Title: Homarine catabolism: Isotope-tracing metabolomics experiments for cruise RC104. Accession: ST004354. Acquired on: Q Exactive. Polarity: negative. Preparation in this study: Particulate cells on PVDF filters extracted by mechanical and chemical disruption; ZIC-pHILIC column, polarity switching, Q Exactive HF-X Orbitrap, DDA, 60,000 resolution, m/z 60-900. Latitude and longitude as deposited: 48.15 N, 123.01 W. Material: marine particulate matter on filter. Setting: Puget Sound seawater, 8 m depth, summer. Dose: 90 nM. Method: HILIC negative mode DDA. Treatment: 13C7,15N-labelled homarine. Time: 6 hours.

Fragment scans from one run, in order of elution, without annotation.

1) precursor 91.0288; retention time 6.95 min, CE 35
Big peaks at m/z 91.029 / 74.990 / 50.002.
Mid-size peaks at m/z 64.018.
Small peaks at m/z 76.969 / 75.961 / 71.012 / 67.053 / 64.006 / 63.993 / 59.966 / 59.013 / 53.987.

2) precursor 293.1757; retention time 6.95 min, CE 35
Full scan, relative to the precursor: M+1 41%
Big peaks at m/z 293.177 / 236.105 / 221.154 / 220.146.
Mid-size peaks at m/z 192.115 / 71.013 / 61.987.
Small peaks at m/z 235.132 / 146.965 / 122.920 / 79.956 / 79.902.

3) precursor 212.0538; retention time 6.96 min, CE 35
Big peaks at m/z 148.112 / 146.097 / 141.001 / 136.043 / 92.049 / 64.969 / 63.961.
Mid-size peaks at m/z 156.012.
Small peaks at m/z 134.027 / 93.033.

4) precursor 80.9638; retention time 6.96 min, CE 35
Big peaks at m/z 80.964 / 65.013.
Mid-size peaks at m/z 64.018.
Small peaks at m/z 71.079.

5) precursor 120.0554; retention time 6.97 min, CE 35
Big peaks at m/z 120.056.
Mid-size peaks at m/z 61.987.
Small peaks at m/z 103.919 / 79.029 / 65.013 / 58.042.

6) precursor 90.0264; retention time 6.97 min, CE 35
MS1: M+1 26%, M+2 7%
Big peaks at m/z 90.026.
Small peaks at m/z 88.011 / 72.016 / 65.888.

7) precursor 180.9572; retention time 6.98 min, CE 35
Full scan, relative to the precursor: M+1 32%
Big peaks at m/z 140.964 / 74.993.
Mid-size peaks at m/z 158.975 / 80.916.
Small peaks at m/z 180.957 / 95.975 / 78.958 / 78.918 / 61.987.

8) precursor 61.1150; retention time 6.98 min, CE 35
Big peaks at m/z 60.992.

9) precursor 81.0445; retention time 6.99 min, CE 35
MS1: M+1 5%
Big peaks at m/z 81.045.
Mid-size peaks at m/z 65.013 / 64.018.
Small peaks at m/z 62.054.

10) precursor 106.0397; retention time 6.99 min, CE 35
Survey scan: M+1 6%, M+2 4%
Big peaks at m/z 106.040.
Mid-size peaks at m/z 65.013 / 64.018 / 59.995.
Small peaks at m/z 79.029.

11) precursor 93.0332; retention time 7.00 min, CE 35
Big peaks at m/z 93.033.
Small peaks at m/z 74.990 / 73.010 / 66.034 / 66.017 / 65.997 / 65.038 / 65.013.

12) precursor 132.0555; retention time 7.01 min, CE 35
Big peaks at m/z 132.056 / 105.045 / 91.029 / 81.045 / 67.029 / 65.013.
Mid-size peaks at m/z 93.000 / 77.013.
Small peaks at m/z 72.049.

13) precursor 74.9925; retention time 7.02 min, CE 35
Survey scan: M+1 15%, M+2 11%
Big peaks at m/z 74.993.
Small peaks at m/z 59.966.

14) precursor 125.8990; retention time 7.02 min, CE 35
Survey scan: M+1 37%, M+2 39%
Big peaks at m/z 125.899.
Small peaks at m/z 113.280 / 102.599 / 75.918 / 75.698 / 75.258 / 71.152 / 55.214.

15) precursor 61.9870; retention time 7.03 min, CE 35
Big peaks at m/z 61.987.
Mid-size peaks at m/z 61.995.

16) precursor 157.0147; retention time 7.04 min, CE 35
Big peaks at m/z 157.015 / 130.040 / 93.053 / 90.970.
Mid-size peaks at m/z 115.029 / 92.049 / 79.980 / 74.993 / 65.013.
Small peaks at m/z 134.972 / 134.022 / 113.060 / 91.029 / 89.013 / 78.972.

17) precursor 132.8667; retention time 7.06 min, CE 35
Big peaks at m/z 132.867.
Mid-size peaks at m/z 93.000.
Small peaks at m/z 116.124 / 106.040 / 104.927 / 92.032 / 91.029 / 85.028 / 83.099 / 78.088 / 74.993 / 74.989 / 68.032 / 67.029 / 65.013 / 64.022.

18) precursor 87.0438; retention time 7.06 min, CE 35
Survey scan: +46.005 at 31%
Big peaks at m/z 87.044.
Small peaks at m/z 85.041 / 63.998 / 60.075.

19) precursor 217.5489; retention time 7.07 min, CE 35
Big peaks at m/z 200.083 / 161.152 / 156.877 / 148.050 / 133.178 / 133.105 / 61.987.

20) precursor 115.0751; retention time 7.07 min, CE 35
Big peaks at m/z 115.075 / 71.049.
Mid-size peaks at m/z 102.861 / 74.993 / 73.924 / 73.040 / 71.013 / 67.003 / 59.013.

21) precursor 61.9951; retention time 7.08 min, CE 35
Big peaks at m/z 61.995 / 61.987.

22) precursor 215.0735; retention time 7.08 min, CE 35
Big peaks at m/z 215.074 / 66.965.
Mid-size peaks at m/z 149.115 / 147.100 / 65.957.
Small peaks at m/z 175.010 / 171.019 / 159.011 / 158.007 / 148.961 / 144.008 / 144.000 / 142.996 / 139.042 / 138.038 / 93.053 / 92.049 / 64.969.

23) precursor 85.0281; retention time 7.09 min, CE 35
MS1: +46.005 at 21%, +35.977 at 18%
Big peaks at m/z 85.028 / 68.955.
Mid-size peaks at m/z 55.017.

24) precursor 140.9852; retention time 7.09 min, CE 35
Big peaks at m/z 140.985 / 96.959 / 74.993.
Mid-size peaks at m/z 63.961.
Small peaks at m/z 93.033 / 89.012 / 75.993.

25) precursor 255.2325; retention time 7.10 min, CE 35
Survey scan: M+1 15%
Big peaks at m/z 255.233.

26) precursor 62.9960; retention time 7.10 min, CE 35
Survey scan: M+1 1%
Big peaks at m/z 62.996.
Small peaks at m/z 60.992.

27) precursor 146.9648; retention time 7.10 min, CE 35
Big peaks at m/z 61.987.

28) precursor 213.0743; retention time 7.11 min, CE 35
Big peaks at m/z 213.078 / 64.969.
Mid-size peaks at m/z 149.115 / 147.100 / 63.961.
Small peaks at m/z 157.015 / 156.011 / 148.112 / 146.096 / 142.004 / 141.001 / 137.046 / 136.043 / 93.053 / 92.049 / 66.965 / 65.968.

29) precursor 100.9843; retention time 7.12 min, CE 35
Big peaks at m/z 74.993 / 60.992 / 58.029 / 56.995.
Mid-size peaks at m/z 73.088 / 61.987 / 56.046 / 53.048.

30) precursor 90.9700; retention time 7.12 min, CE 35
Big peaks at m/z 90.970 / 74.990 / 50.002.
Mid-size peaks at m/z 75.961 / 64.018 / 59.966.
Small peaks at m/z 65.013 / 59.013.

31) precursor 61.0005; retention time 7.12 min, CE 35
Big peaks at m/z 60.992.

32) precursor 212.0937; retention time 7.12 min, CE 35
Big peaks at m/z 156.011 / 148.112 / 146.096 / 141.000 / 136.043 / 92.049 / 64.969 / 63.961.
Small peaks at m/z 134.027 / 93.033.

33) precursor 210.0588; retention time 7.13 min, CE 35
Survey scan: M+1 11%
Big peaks at m/z 210.059 / 156.012 / 141.001.
Mid-size peaks at m/z 92.049 / 64.969 / 63.961.
Small peaks at m/z 183.067 / 146.096 / 93.033 / 91.041 / 68.049 / 61.987.

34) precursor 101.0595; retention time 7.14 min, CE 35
Big peaks at m/z 101.060 / 74.993 / 56.995.
Mid-size peaks at m/z 84.950 / 76.049 / 73.028 / 63.924 / 61.987 / 60.992 / 58.029 / 57.033.
Small peaks at m/z 62.085.

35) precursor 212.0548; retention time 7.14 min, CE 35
Big peaks at m/z 148.112 / 146.096 / 141.000 / 136.043 / 92.049 / 64.969 / 63.961.
Mid-size peaks at m/z 156.012.
Small peaks at m/z 134.027 / 93.033.

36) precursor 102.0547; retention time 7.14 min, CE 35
Big peaks at m/z 102.055 / 73.028 / 61.987.
Mid-size peaks at m/z 100.065.
Small peaks at m/z 58.996.

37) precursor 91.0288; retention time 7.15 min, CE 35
Big peaks at m/z 91.029 / 74.990 / 50.002.
Small peaks at m/z 83.103 / 75.961 / 75.938 / 64.018 / 59.991 / 59.966 / 59.013 / 57.002.

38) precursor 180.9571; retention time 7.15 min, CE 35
Big peaks at m/z 140.965 / 74.993.
Mid-size peaks at m/z 158.975 / 80.916.
Small peaks at m/z 180.957 / 95.975 / 61.987.

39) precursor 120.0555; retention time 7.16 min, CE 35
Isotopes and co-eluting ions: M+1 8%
Big peaks at m/z 120.056.
Mid-size peaks at m/z 61.987.
Small peaks at m/z 79.029 / 72.967 / 65.997 / 65.013 / 53.980.

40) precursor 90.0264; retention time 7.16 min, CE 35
Big peaks at m/z 90.027.
Small peaks at m/z 88.011 / 72.016 / 62.928 / 60.060.

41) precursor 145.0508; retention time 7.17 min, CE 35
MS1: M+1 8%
Big peaks at m/z 145.051 / 118.040.
Mid-size peaks at m/z 116.928 / 97.058.

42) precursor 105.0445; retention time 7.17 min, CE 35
Big peaks at m/z 105.045 / 64.018.
Mid-size peaks at m/z 87.924 / 65.013 / 59.995.
Small peaks at m/z 101.924 / 84.979 / 75.897.

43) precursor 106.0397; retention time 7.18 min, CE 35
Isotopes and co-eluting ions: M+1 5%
Big peaks at m/z 106.040.
Mid-size peaks at m/z 65.013 / 64.018.
Small peaks at m/z 103.919 / 79.029 / 59.995.

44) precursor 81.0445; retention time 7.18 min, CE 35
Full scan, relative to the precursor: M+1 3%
Big peaks at m/z 81.045.
Mid-size peaks at m/z 65.013 / 64.018.
Small peaks at m/z 75.965 / 75.953 / 75.950.

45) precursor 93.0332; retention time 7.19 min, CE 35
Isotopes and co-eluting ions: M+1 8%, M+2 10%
Big peaks at m/z 93.033.
Small peaks at m/z 90.974 / 74.990 / 73.010 / 65.997 / 65.038 / 65.013 / 51.951.

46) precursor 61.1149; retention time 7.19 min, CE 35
Big peaks at m/z 60.992.

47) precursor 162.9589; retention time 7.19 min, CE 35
Big peaks at m/z 140.977 / 122.966 / 121.051 / 56.995.
Mid-size peaks at m/z 162.959 / 136.051 / 121.039 / 120.056 / 101.023 / 82.040 / 61.987.
Small peaks at m/z 146.035 / 120.043 / 118.941 / 80.916 / 78.918 / 65.013 / 59.013.

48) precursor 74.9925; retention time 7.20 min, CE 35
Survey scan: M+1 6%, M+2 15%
Big peaks at m/z 74.993.
Small peaks at m/z 72.992 / 59.966.

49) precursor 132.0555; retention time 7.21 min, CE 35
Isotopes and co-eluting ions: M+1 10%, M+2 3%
Big peaks at m/z 132.056 / 105.045 / 91.029 / 67.029.
Mid-size peaks at m/z 93.000 / 81.045 / 77.013 / 65.013 / 64.018.
Small peaks at m/z 126.169 / 124.052 / 115.851 / 96.088 / 95.894 / 90.034 / 75.955 / 75.936 / 59.891.

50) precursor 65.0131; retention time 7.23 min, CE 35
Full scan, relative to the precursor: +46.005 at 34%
Big peaks at m/z 65.013.
Small peaks at m/z 64.979 / 64.969 / 64.005.

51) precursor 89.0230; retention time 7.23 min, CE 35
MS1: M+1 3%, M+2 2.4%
Big peaks at m/z 89.023.
Small peaks at m/z 87.007 / 71.013 / 63.957 / 59.048.

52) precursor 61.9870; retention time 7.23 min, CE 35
Big peaks at m/z 61.987.
Mid-size peaks at m/z 61.995.

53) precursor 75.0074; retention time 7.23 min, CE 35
Big peaks at m/z 75.007.
Mid-size peaks at m/z 59.966.
Small peaks at m/z 72.992.

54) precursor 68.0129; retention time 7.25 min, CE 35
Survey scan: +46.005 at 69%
Big peaks at m/z 68.013 / 50.002.
Small peaks at m/z 65.997 / 64.044 / 62.746 / 62.285 / 57.322 / 53.648 / 53.537.

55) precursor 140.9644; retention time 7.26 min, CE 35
Big peaks at m/z 96.959 / 74.993.
Mid-size peaks at m/z 63.961.
Small peaks at m/z 140.965 / 114.009 / 99.055 / 97.039 / 75.993.

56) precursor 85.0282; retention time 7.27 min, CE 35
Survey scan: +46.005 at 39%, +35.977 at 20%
Big peaks at m/z 85.028 / 68.955.
Mid-size peaks at m/z 79.389 / 79.340 / 75.237 / 74.677 / 74.460 / 72.593 / 72.562 / 69.534 / 51.414.

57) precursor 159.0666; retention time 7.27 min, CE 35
Big peaks at m/z 159.066 / 132.056 / 118.941 / 78.918 / 74.993 / 65.013 / 61.987.
Mid-size peaks at m/z 136.952 / 119.048 / 118.040 / 115.075 / 106.040 / 97.028 / 93.053 / 91.029 / 90.970 / 76.990 / 74.024.

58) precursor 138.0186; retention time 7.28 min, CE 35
Big peaks at m/z 138.019 / 108.021.
Mid-size peaks at m/z 103.919 / 96.055 / 95.993 / 71.058 / 53.084.

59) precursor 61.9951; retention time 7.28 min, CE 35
Big peaks at m/z 61.987.
Mid-size peaks at m/z 61.995.

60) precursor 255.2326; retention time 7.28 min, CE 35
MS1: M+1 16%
Big peaks at m/z 255.233.

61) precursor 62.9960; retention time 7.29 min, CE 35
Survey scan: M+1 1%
Big peaks at m/z 62.996.

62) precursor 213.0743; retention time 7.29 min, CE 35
Big peaks at m/z 213.078 / 64.969.
Mid-size peaks at m/z 149.115 / 147.100 / 63.961.
Small peaks at m/z 157.015 / 156.012 / 148.112 / 146.097 / 142.004 / 141.001 / 137.046 / 136.043 / 94.037 / 93.053 / 92.049 / 66.965 / 65.968.

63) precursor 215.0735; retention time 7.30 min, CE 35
Big peaks at m/z 215.074 / 66.965.
Mid-size peaks at m/z 149.115 / 148.961 / 147.100 / 144.008 / 65.957.
Small peaks at m/z 174.940 / 171.019 / 159.011 / 158.007 / 144.000 / 142.996 / 139.042 / 138.038 / 93.053 / 92.049 / 65.965.

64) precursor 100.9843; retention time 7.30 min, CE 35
Big peaks at m/z 74.993 / 60.992 / 58.028 / 56.995.
Mid-size peaks at m/z 70.016 / 61.987.

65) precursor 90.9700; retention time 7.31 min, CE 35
Big peaks at m/z 90.970 / 74.990.
Mid-size peaks at m/z 50.002.
Small peaks at m/z 77.988 / 75.961 / 64.018 / 59.966 / 59.013 / 58.928.

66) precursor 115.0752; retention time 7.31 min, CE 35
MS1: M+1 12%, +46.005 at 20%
Big peaks at m/z 115.075 / 74.993 / 71.049.
Mid-size peaks at m/z 100.979 / 99.006 / 91.875 / 73.039 / 71.012 / 67.900 / 59.013.

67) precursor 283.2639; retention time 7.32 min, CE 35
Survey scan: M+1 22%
Big peaks at m/z 283.264.
Small peaks at m/z 189.103.

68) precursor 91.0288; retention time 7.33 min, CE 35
Big peaks at m/z 91.029 / 74.990 / 50.002.
Mid-size peaks at m/z 64.018 / 59.966.
Small peaks at m/z 88.100 / 75.961 / 70.062 / 65.013 / 59.013.

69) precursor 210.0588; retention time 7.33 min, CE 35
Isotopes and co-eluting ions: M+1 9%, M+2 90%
Big peaks at m/z 210.059 / 156.012 / 141.001.
Mid-size peaks at m/z 92.049 / 64.969 / 63.961.
Small peaks at m/z 183.067 / 156.056 / 146.097 / 144.081 / 91.041 / 75.999 / 61.987.

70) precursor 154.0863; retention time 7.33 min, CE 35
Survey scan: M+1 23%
Big peaks at m/z 154.086.
Mid-size peaks at m/z 127.076 / 111.018 / 95.927 / 94.980 / 66.034 / 63.937.
Small peaks at m/z 117.869 / 96.934.

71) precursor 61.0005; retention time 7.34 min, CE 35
Big peaks at m/z 60.992.

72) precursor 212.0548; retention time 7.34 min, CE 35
Big peaks at m/z 148.112 / 146.097 / 141.000 / 136.043 / 92.049 / 64.969 / 63.961.
Mid-size peaks at m/z 156.012.
Small peaks at m/z 134.027 / 93.033.

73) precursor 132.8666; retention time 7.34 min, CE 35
Big peaks at m/z 132.867.
Mid-size peaks at m/z 93.000.
Small peaks at m/z 115.021 / 106.040 / 92.032 / 92.024 / 91.029 / 82.040 / 80.068 / 74.993 / 74.990 / 67.029 / 65.013 / 64.018 / 63.046.

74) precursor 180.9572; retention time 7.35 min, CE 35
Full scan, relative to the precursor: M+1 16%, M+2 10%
Big peaks at m/z 140.965 / 74.993.
Mid-size peaks at m/z 158.975 / 80.916.
Small peaks at m/z 180.957 / 95.975 / 78.958 / 61.987.
